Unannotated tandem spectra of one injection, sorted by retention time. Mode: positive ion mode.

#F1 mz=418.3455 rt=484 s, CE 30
50.1372	100
105.9877	89
158.3307	90
165.9256	83
249.0269	82
310.4314	93

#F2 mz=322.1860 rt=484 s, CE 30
56.6317	84
58.0907	100
58.0946	82
117.0225	82

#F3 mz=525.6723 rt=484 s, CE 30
89.0594	64
133.0861	100
143.0944	73
238.7999	54
280.8300	51

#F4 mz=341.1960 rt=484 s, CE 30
68.4701	87
90.3464	89
97.2034	100
111.0886	93
134.5246	92
189.0711	90
291.0009	92

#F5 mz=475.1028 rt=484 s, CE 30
60.8590	82
70.9647	85
117.2209	100
133.1510	66

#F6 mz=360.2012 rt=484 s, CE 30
53.9804	100
59.3751	72
78.4696	85
101.6586	84
117.3020	85
244.2789	90

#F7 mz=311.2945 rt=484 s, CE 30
69.0552	88
141.9620	100
224.9349	97
233.0283	85

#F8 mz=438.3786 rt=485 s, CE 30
76.0043	83
133.0853	100
294.2392	87
373.4518	90

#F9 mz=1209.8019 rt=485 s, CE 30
133.9904	18
146.9820	86
605.4570	70
643.4683	100
644.4731	33
767.4592	42
827.5479	34
908.9919	19

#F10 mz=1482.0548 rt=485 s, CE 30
184.0730	100
185.0768	7
716.5199	4
717.5332	3
766.5417	3
767.5432	3

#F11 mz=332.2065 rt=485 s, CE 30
53.4451	83
115.1026	91
130.9307	84
169.7932	100
327.4353	79

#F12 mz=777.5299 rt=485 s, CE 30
86.0965	9
146.9815	22
184.0732	100
524.3141	4
593.4586	3
594.4579	12
605.4550	13
636.0796	3
718.4469	7
777.5274	5

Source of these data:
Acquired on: Thermo Orbitrap ID-X Tribrid
Study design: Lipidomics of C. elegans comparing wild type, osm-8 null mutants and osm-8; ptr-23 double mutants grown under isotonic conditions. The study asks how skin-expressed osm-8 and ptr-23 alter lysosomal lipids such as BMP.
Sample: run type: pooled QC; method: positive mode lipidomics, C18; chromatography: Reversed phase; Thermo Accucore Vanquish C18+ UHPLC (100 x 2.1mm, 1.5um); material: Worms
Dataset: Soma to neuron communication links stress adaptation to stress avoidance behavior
